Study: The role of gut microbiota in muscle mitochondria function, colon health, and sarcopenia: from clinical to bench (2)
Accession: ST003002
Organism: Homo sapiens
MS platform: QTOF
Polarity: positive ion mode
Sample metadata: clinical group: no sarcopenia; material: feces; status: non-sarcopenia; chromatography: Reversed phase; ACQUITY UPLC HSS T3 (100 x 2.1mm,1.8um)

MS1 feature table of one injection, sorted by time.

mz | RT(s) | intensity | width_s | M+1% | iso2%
316.285 | 408 | 4.7e2 | 4 | - | -
267.196 | 408 | 3.6e2 | 15 | - | -
365.230 | 408 | 3.7e2 | 3 | - | -
411.271 | 409 | 5.0e2 | 5 | - | -
360.237 | 409 | 2.9e2 | 3 | - | -
364.269 | 410 | 2.9e2 | 12 | - | -
433.255 | 412 | 7.0e2 | 3 | - | -
109.064 | 412 | 4.6e2 | 3 | - | -
394.265 | 412 | 2.5e2 | 3 | - | -
317.248 | 412 | 2.9e2 | 4 | - | -
529.889 | 414 | 4.8e2 | 71 | - | -
295.189 | 414 | 3.0e2 | 4 | - | -
277.179 | 414 | 7.2e2 | 4 | - | -
316.284 | 414 | 5.5e2 | 4 | - | -
335.183 | 415 | 8.0e2 | 3 | - | -
186.118 | 415 | 2.5e2 | 6 | - | -
284.165 | 415 | 1.1e3 | 3 | - | -
241.180 | 416 | 2.8e2 | 8 | - | -
229.139 | 417 | 3.0e2 | 10 | - | -
351.214 | 417 | 9.5e2 | 71 | - | -
283.190 | 417 | 3.4e2 | 3 | - | -
253.216 | 418 | 6.1e2 | 38 | - | -
367.207 | 418 | 4.3e2 | 2 | - | -
298.274 | 418 | 3.3e2 | 2 | - | -
495.292 | 418 | 3.0e2 | 5 | - | -
240.987 | 418 | 2.7e2 | 4 | - | -
421.256 | 418 | 5.7e2 | 4 | - | -
391.245 | 418 | 4.1e2 | 22 | - | -
312.289 | 418 | 3.9e2 | 7 | - | -
255.195 | 419 | 4.2e2 | 40 | - | -
335.219 | 420 | 9.4e2 | 89 | - | -
395.276 | 420 | 7.9e2 | 5 | - | -
320.222 | 420 | 5.9e2 | 2 | - | -
318.206 | 420 | 3.6e2 | 3 | - | -
277.217 | 421 | 3.8e2 | 5 | - | -
283.190 | 422 | 2.8e2 | 6 | - | -
293.210 | 423 | 1.2e3 | 59 | - | -
333.203 | 423 | 1.0e3 | 69 | - | -
247.169 | 423 | 5.2e2 | 3 | - | -
396.311 | 423 | 3.8e2 | 4 | - | -
435.271 | 423 | 3.2e2 | 4 | - | -
240.987 | 423 | 3.0e2 | 5 | - | -
347.182 | 423 | 8.5e2 | 4 | - | -
317.247 | 424 | 6.9e2 | 8 | - | -
263.162 | 424 | 3.0e2 | 3 | - | -
280.263 | 425 | 8.6e2 | 3 | - | -
338.967 | 426 | 6.2e2 | 83 | - | -
243.159 | 426 | 5.8e2 | 2 | - | -
265.141 | 426 | 5.7e2 | 3 | - | -
211.133 | 426 | 5.6e2 | 2 | - | -
367.245 | 427 | 8.9e2 | 9 | - | -
262.981 | 427 | 6.5e2 | 120 | - | -
453.282 | 427 | 3.1e2 | 6 | - | -
346.258 | 427 | 8.0e2 | 64 | - | -
395.276 | 427 | 2.7e2 | 4 | - | -
407.326 | 428 | 6.1e2 | 2 | - | -
311.221 | 428 | 6.0e2 | 73 | - | -
364.269 | 428 | 4.4e2 | 11 | - | -
447.318 | 429 | 5.3e2 | 2 | - | -
353.266 | 429 | 5.1e2 | 3 | - | -
365.193 | 429 | 3.4e2 | 4 | - | -
237.184 | 429 | 2.7e2 | 17 | - | -
352.188 | 429 | 3.9e2 | 2 | - | -
130.159 | 430 | 3.8e2 | 27 | - | -
275.200 | 430 | 3.2e2 | 11 | - | -
277.176 | 431 | 2.9e2 | 3 | - | -
369.261 | 431 | 7.7e2 | 4 | - | -
280.263 | 432 | 3.7e2 | 3 | - | -
437.251 | 432 | 3.5e2 | 2 | - | -
95.086 | 432 | 3.7e2 | 22 | - | -
413.266 | 433 | 1.2e3 | 3 | - | -
441.282 | 433 | 5.9e2 | 4 | - | -
337.235 | 433 | 3.9e2 | 15 | - | -
391.284 | 434 | 1.3e3 | 3 | - | -
195.137 | 434 | 5.8e2 | 4 | - | -
317.247 | 434 | 4.4e2 | 7 | - | -
217.158 | 434 | 4.3e2 | 3 | - | -
229.140 | 435 | 3.0e2 | 12 | - | -
411.271 | 436 | 4.8e2 | 14 | - | -
240.987 | 436 | 3.4e2 | 11 | - | -
365.193 | 436 | 2.9e2 | 4 | - | -
89.060 | 436 | 3.4e2 | 10 | - | -
258.279 | 437 | 4.3e2 | 4 | - | -
351.250 | 437 | 3.5e2 | 2 | - | -
305.173 | 437 | 2.9e2 | 2 | - | -
369.347 | 438 | 7.1e2 | 4 | - | -
82.998 | 438 | 3.5e2 | 4 | - | -
107.967 | 439 | 4.7e2 | 73 | - | -
453.320 | 439 | 3.8e2 | 2 | - | -
390.357 | 439 | 1.0e3 | 5 | - | -
81.070 | 439 | 3.3e2 | 4 | - | -
275.201 | 440 | 3.4e2 | 7 | - | -
449.250 | 441 | 1.0e3 | 3 | - | -
389.229 | 441 | 6.1e2 | 3 | - | -
432.238 | 441 | 1.2e3 | 3 | - | -
119.085 | 441 | 1.1e3 | 3 | - | -
453.167 | 441 | 8.6e2 | 3 | - | -
460.270 | 441 | 3.9e2 | 2 | - | -
91.055 | 441 | 3.1e2 | 2 | - | -
293.136 | 441 | 2.9e2 | 2 | - | -
409.256 | 442 | 7.2e2 | 10 | - | -
107.070 | 442 | 2.3e2 | 3 | - | -
319.154 | 443 | 6.1e2 | 2 | - | -
341.136 | 443 | 3.2e2 | 2 | - | -
257.047 | 443 | 4.3e2 | 2 | - | -
351.250 | 444 | 4.0e2 | 3 | - | -
391.245 | 444 | 1.1e3 | 7 | - | -
158.997 | 444 | 4.9e2 | 36 | - | -
329.268 | 444 | 4.5e2 | 6 | - | -
300.261 | 444 | 4.4e2 | 4 | - | -
369.225 | 444 | 3.6e2 | 12 | - | -
317.268 | 445 | 8.0e2 | 4 | - | -
327.008 | 445 | 3.9e2 | 3 | - | -
263.236 | 445 | 3.4e2 | 3 | - | -
330.265 | 445 | 5.1e2 | 3 | - | -
308.126 | 445 | 4.0e2 | 2 | - | -
291.193 | 446 | 8.6e2 | 35 | - | -
364.269 | 446 | 3.3e2 | 10 | - | -
395.240 | 447 | 3.6e2 | 2 | - | -
446.311 | 447 | 5.0e2 | 9 | - | -
286.238 | 447 | 3.7e2 | 26 | - | -
325.235 | 447 | 2.8e2 | 2 | - | -
357.279 | 448 | 1.2e3 | 3 | - | -
451.266 | 448 | 8.6e2 | 16 | - | -
285.242 | 448 | 6.3e2 | 5 | - | -
411.272 | 448 | 4.8e2 | 2 | - | -
315.231 | 448 | 3.8e2 | 7 | - | -
347.278 | 448 | 7.5e2 | 3 | - | -
95.086 | 448 | 4.2e2 | 13 | - | -
311.257 | 448 | 3.9e2 | 3 | - | -
353.229 | 448 | 3.2e2 | 6 | - | -
228.196 | 448 | 3.1e2 | 5 | - | -
279.232 | 449 | 4.1e2 | 12 | - | -
229.141 | 449 | 2.7e2 | 8 | - | -
321.240 | 450 | 3.9e2 | 15 | - | -
581.238 | 450 | 6.2e2 | 4 | - | -
89.060 | 450 | 3.2e2 | 12 | - | -
297.242 | 451 | 4.3e2 | 12 | - | -
433.256 | 452 | 1.2e3 | 8 | 32 | -
286.143 | 452 | 9.1e2 | 3 | - | -
317.269 | 452 | 1.1e3 | 3 | - | -
269.211 | 452 | 9.7e2 | 23 | - | -
281.247 | 452 | 9.5e2 | 12 | - | -
389.229 | 452 | 6.3e2 | 3 | - | -
437.286 | 452 | 5.9e2 | 6 | - | -
333.242 | 452 | 4.7e2 | 10 | - | -
81.070 | 452 | 4.0e2 | 9 | - | -
675.541 | 454 | 4.3e2 | 2 | - | -
474.227 | 454 | 4.5e2 | 2 | - | -
407.240 | 454 | 2.9e2 | 4 | - | -
751.509 | 455 | 1.2e3 | 2 | 40 | -
421.316 | 455 | 6.1e2 | 3 | - | -
371.326 | 456 | 3.8e2 | 3 | - | -
279.232 | 457 | 5.2e2 | 6 | - | -
436.275 | 457 | 3.3e2 | 2 | - | -
337.235 | 457 | 1.2e3 | 3 | - | -
430.316 | 457 | 6.2e2 | 4 | - | -
286.144 | 458 | 9.0e2 | 3 | - | -
315.232 | 458 | 8.3e2 | 3 | - | -
356.219 | 458 | 5.2e2 | 3 | - | -
333.242 | 459 | 1.2e3 | 3 | - | -
426.261 | 459 | 6.1e2 | 3 | - | -
819.513 | 459 | 1.0e3 | 3 | 52 | -
354.204 | 459 | 1.0e3 | 4 | - | -
408.310 | 459 | 9.2e2 | 3 | - | -
498.243 | 459 | 7.3e2 | 3 | - | -
309.258 | 459 | 5.4e2 | 3 | - | -
332.222 | 460 | 7.1e2 | 6 | - | -
393.262 | 461 | 7.4e2 | 3 | - | -
827.467 | 462 | 8.5e2 | 2 | - | -
716.507 | 463 | 6.3e2 | 5 | - | -
307.225 | 463 | 3.2e2 | 2 | - | -
714.491 | 463 | 3.2e2 | 4 | - | -
383.211 | 463 | 1.3e3 | 3 | - | -
473.264 | 463 | 9.6e2 | 5 | - | -
267.232 | 463 | 4.8e2 | 3 | - | -
107.086 | 464 | 1.1e3 | 4 | - | -
867.369 | 464 | 1.0e3 | 3 | 54 | -
295.118 | 464 | 8.5e2 | 4 | - | -
446.253 | 464 | 8.0e2 | 5 | - | -
397.200 | 464 | 6.8e2 | 5 | - | -
77.039 | 464 | 5.9e2 | 4 | - | -
103.054 | 464 | 3.9e2 | 3 | - | -
104.062 | 464 | 3.4e2 | 4 | - | -
751.436 | 465 | 5.4e2 | 4 | - | -
474.267 | 465 | 4.4e2 | 4 | - | -
461.272 | 465 | 4.5e2 | 4 | - | -
313.181 | 467 | 6.0e2 | 2 | - | -
547.327 | 467 | 4.8e2 | 4 | - | -
335.258 | 468 | 7.0e2 | 5 | - | -
328.249 | 468 | 5.5e2 | 31 | - | -
251.201 | 468 | 5.5e2 | 21 | - | -
428.300 | 468 | 5.1e2 | 7 | - | -
330.264 | 468 | 3.1e2 | 4 | - | -
301.238 | 468 | 3.5e2 | 2 | - | -
431.319 | 469 | 3.3e2 | 3 | - | -
271.063 | 469 | 2.8e2 | 2 | - | -
346.258 | 469 | 4.0e2 | 18 | - | -
269.211 | 470 | 7.8e2 | 15 | - | -
295.227 | 471 | 8.2e2 | 20 | - | -
338.238 | 471 | 7.9e2 | 7 | - | -
315.231 | 471 | 4.1e2 | 15 | - | -
377.266 | 471 | 3.1e2 | 2 | - | -
449.250 | 471 | 4.6e2 | 14 | - | -
298.274 | 471 | 3.8e2 | 3 | - | -
89.060 | 471 | 3.3e2 | 3 | - | -
353.203 | 471 | 2.6e2 | 2 | - | -
95.086 | 472 | 3.3e2 | 13 | - | -
321.279 | 473 | 6.6e2 | 4 | - | -
434.259 | 473 | 5.5e2 | 5 | - | -
351.214 | 473 | 6.6e2 | 21 | - | -
304.299 | 473 | 5.2e2 | 3 | - | -
240.987 | 473 | 3.0e2 | 7 | - | -
393.258 | 473 | 2.8e2 | 5 | - | -
327.253 | 474 | 9.7e2 | 7 | - | -
321.239 | 474 | 6.4e2 | 30 | - | -
94.041 | 474 | 4.0e2 | 42 | - | -
333.242 | 475 | 6.9e2 | 7 | - | -
517.385 | 475 | 6.3e2 | 3 | - | -
349.199 | 475 | 2.9e2 | 5 | - | -
299.257 | 475 | 3.4e2 | 3 | - | -
107.967 | 476 | 4.5e2 | 36 | - | -
209.154 | 476 | 1.2e3 | 4 | - | -
282.250 | 476 | 2.5e2 | 5 | - | -
317.247 | 477 | 1.3e3 | 9 | - | -
394.306 | 477 | 4.2e2 | 8 | - | -
119.085 | 478 | 1.0e3 | 4 | - | -
453.167 | 478 | 8.5e2 | 3 | - | -
529.889 | 478 | 4.5e2 | 37 | - | -
309.205 | 479 | 4.7e2 | 29 | - | -
462.258 | 480 | 7.3e2 | 6 | - | -
318.250 | 480 | 3.5e2 | 3 | - | -
373.235 | 481 | 6.5e2 | 5 | - | -
451.246 | 481 | 9.6e2 | 4 | - | -
195.138 | 481 | 7.6e2 | 3 | - | -
211.133 | 482 | 3.5e2 | 6 | - | -
311.221 | 483 | 5.1e2 | 30 | - | -
158.997 | 483 | 3.7e2 | 5 | - | -
335.219 | 484 | 1.2e3 | 10 | - | -
313.237 | 484 | 4.0e2 | 2 | - | -
80.948 | 484 | 2.7e2 | 6 | - | -
314.174 | 486 | 9.5e2 | 2 | - | -
453.167 | 486 | 6.5e2 | 3 | - | -
457.291 | 487 | 5.2e2 | 4 | - | -
349.199 | 487 | 5.1e2 | 4 | - | -
227.070 | 487 | 5.4e2 | 4 | - | -
295.190 | 487 | 3.3e2 | 2 | - | -
277.180 | 487 | 3.2e2 | 2 | - | -
409.342 | 488 | 5.4e2 | 3 | - | -
409.256 | 488 | 2.7e2 | 3 | - | -
334.141 | 489 | 8.9e2 | 5 | - | -
361.233 | 489 | 3.8e2 | 6 | - | -
299.258 | 489 | 5.7e2 | 6 | - | -
355.216 | 489 | 5.4e2 | 4 | - | -
81.070 | 489 | 3.4e2 | 26 | - | -
316.322 | 489 | 3.1e2 | 3 | - | -
395.277 | 490 | 1.2e3 | 5 | - | -
281.247 | 490 | 1.2e3 | 10 | - | -
353.268 | 490 | 6.4e2 | 3 | - | -
277.253 | 490 | 5.3e2 | 3 | - | -
94.041 | 490 | 4.5e2 | 77 | - | -
439.363 | 490 | 3.4e2 | 3 | - | -
158.965 | 490 | 2.7e2 | 6 | - | -
89.060 | 491 | 2.9e2 | 5 | - | -
235.169 | 491 | 1.0e3 | 4 | - | -
228.129 | 491 | 5.4e2 | 36 | - | -
104.993 | 492 | 8.6e2 | 37 | - | -
195.137 | 492 | 7.5e2 | 4 | - | -
157.974 | 492 | 5.2e2 | 65 | - | -
373.234 | 492 | 3.0e2 | 2 | - | -
326.175 | 493 | 8.3e2 | 3 | - | -
391.245 | 493 | 1.1e3 | 5 | - | -
317.268 | 493 | 6.6e2 | 3 | - | -
315.231 | 493 | 2.9e2 | 3 | - | -
319.224 | 494 | 1.1e3 | 15 | - | -
346.259 | 494 | 2.8e2 | 3 | - | -
420.322 | 495 | 4.7e2 | 6 | - | -
365.230 | 495 | 3.5e2 | 2 | - | -
158.997 | 495 | 3.3e2 | 4 | - | -
375.251 | 495 | 5.7e2 | 3 | - | -
315.253 | 495 | 4.2e2 | 3 | - | -
394.265 | 495 | 3.1e2 | 8 | - | -
298.246 | 495 | 3.0e2 | 4 | - | -
353.268 | 496 | 7.6e2 | 3 | - | -
426.284 | 496 | 4.7e2 | 2 | - | -
95.085 | 496 | 3.0e2 | 3 | - | -
377.266 | 496 | 1.2e3 | 3 | - | -
319.263 | 496 | 3.5e2 | 2 | - | -
473.240 | 498 | 9.8e2 | 3 | - | -
490.245 | 498 | 3.1e2 | 2 | - | -
829.555 | 498 | 2.7e2 | 2 | - | -
339.267 | 498 | 5.7e2 | 2 | - | -
929.478 | 498 | 5.7e2 | 3 | 74 | -
516.232 | 498 | 5.7e2 | 3 | - | -
410.326 | 498 | 8.4e2 | 4 | - | -
375.289 | 498 | 7.2e2 | 3 | - | -
413.266 | 500 | 1.2e3 | 3 | 28 | -
805.556 | 500 | 5.8e2 | 2 | - | -
395.279 | 500 | 7.3e2 | 3 | - | -
335.219 | 500 | 7.0e2 | 4 | - | -
439.303 | 500 | 4.5e2 | 4 | - | -
429.239 | 500 | 4.2e2 | 2 | - | -
313.237 | 500 | 3.6e2 | 2 | - | -
852.623 | 501 | 1.1e3 | 3 | 76 | -
349.199 | 501 | 1.1e3 | 4 | - | -
277.180 | 501 | 5.3e2 | 3 | - | -
477.313 | 501 | 5.1e2 | 3 | - | -
501.318 | 501 | 2.5e2 | 5 | - | -
476.304 | 501 | 9.6e2 | 3 | - | -
309.205 | 501 | 9.5e2 | 4 | - | -
424.342 | 501 | 8.3e2 | 6 | - | -
344.243 | 501 | 6.2e2 | 3 | - | -
327.215 | 501 | 4.5e2 | 3 | - | -
289.191 | 501 | 3.9e2 | 3 | - | -
334.141 | 502 | 9.3e2 | 3 | - | -
898.678 | 502 | 7.9e2 | 2 | - | -
897.676 | 502 | 6.1e2 | 2 | - | -
411.273 | 502 | 3.9e2 | 3 | - | -
227.070 | 502 | 3.4e2 | 2 | - | -
331.226 | 502 | 9.2e2 | 5 | - | -
520.338 | 502 | 5.0e2 | 3 | - | -
81.070 | 502 | 3.9e2 | 11 | - | -
311.222 | 503 | 3.4e2 | 17 | - | -
428.300 | 504 | 8.9e2 | 6 | 32 | -
338.173 | 504 | 4.6e2 | 2 | - | -
328.248 | 504 | 3.1e2 | 9 | - | -
468.369 | 504 | 5.9e2 | 2 | - | -
351.251 | 504 | 4.9e2 | 13 | - | -
275.237 | 505 | 5.3e2 | 9 | - | -
338.968 | 505 | 3.3e2 | 5 | - | -
256.964 | 506 | 9.9e2 | 17 | - | -
321.240 | 506 | 4.7e2 | 43 | - | -
158.997 | 506 | 2.9e2 | 2 | - | -
328.191 | 507 | 9.1e2 | 3 | - | -
353.267 | 507 | 4.3e2 | 4 | - | -
298.246 | 507 | 3.5e2 | 23 | - | -
142.976 | 507 | 5.7e2 | 32 | - | -
351.214 | 507 | 3.2e2 | 13 | - | -
356.352 | 508 | 8.1e2 | 5 | - | -
309.242 | 509 | 6.8e2 | 4 | - | -
446.264 | 509 | 6.4e2 | 3 | - | -
397.295 | 509 | 5.0e2 | 3 | - | -
313.273 | 509 | 3.9e2 | 3 | - | -
468.368 | 509 | 9.9e2 | 3 | - | -
392.252 | 510 | 4.4e2 | 6 | - | -
291.193 | 510 | 2.5e2 | 3 | - | -
401.287 | 510 | 5.0e2 | 2 | - | -
415.211 | 511 | 1.1e3 | 4 | 30 | -
437.193 | 511 | 1.0e3 | 3 | - | -
207.159 | 511 | 2.6e2 | 4 | - | -
571.279 | 512 | 8.7e2 | 3 | - | -
377.268 | 512 | 3.5e2 | 4 | - | -
80.948 | 512 | 3.5e2 | 16 | - | -
439.302 | 513 | 7.4e2 | 3 | - | -
379.282 | 513 | 3.1e2 | 6 | - | -
262.982 | 513 | 6.5e2 | 16 | - | -
555.259 | 513 | 6.0e2 | 2 | - | -
101.950 | 514 | 9.0e2 | 18 | - | -
391.245 | 514 | 8.4e2 | 6 | - | -
421.293 | 514 | 6.3e2 | 3 | - | -
303.268 | 514 | 5.0e2 | 2 | - | -
436.275 | 514 | 3.3e2 | 9 | - | -
338.968 | 514 | 3.1e2 | 7 | - | -
328.248 | 514 | 2.6e2 | 3 | - | -
180.978 | 515 | 1.2e3 | 43 | - | -
411.274 | 515 | 8.7e2 | 3 | - | -
124.024 | 515 | 8.5e2 | 30 | - | -
219.138 | 515 | 7.8e2 | 3 | - | -
395.277 | 515 | 6.8e2 | 5 | - | -
233.154 | 515 | 5.8e2 | 4 | - | -
195.137 | 515 | 4.0e2 | 7 | - | -
313.237 | 515 | 2.7e2 | 2 | - | -
353.229 | 516 | 2.7e2 | 3 | - | -
318.250 | 517 | 4.0e2 | 2 | - | -
320.228 | 517 | 3.0e2 | 5 | - | -
374.269 | 518 | 6.5e2 | 3 | - | -
394.235 | 518 | 4.3e2 | 2 | - | -
245.151 | 519 | 9.7e2 | 3 | - | -
332.280 | 519 | 2.9e2 | 4 | - | -
219.138 | 520 | 9.3e2 | 3 | - | -
449.230 | 520 | 9.2e2 | 4 | - | -
430.315 | 520 | 5.8e2 | 3 | - | -
315.232 | 521 | 9.3e2 | 3 | - | -
907.575 | 521 | 7.1e2 | 3 | - | -
379.282 | 521 | 6.2e2 | 5 | - | -
498.256 | 521 | 4.2e2 | 3 | - | -
592.492 | 521 | 3.1e2 | 3 | - | -
295.226 | 521 | 3.0e2 | 3 | - | -
291.232 | 522 | 4.7e2 | 12 | - | -
465.281 | 522 | 3.2e2 | 5 | - | -
400.342 | 523 | 8.3e2 | 4 | - | -
157.974 | 523 | 6.5e2 | 63 | - | -
217.196 | 523 | 6.5e2 | 3 | - | -
309.205 | 524 | 3.5e2 | 7 | - | -
158.963 | 524 | 2.8e2 | 4 | - | -
330.207 | 525 | 9.8e2 | 3 | - | -
337.235 | 526 | 1.1e3 | 23 | - | -
267.232 | 526 | 5.4e2 | 2 | - | -
249.222 | 526 | 7.5e2 | 3 | - | -
425.221 | 526 | 7.3e2 | 3 | - | -
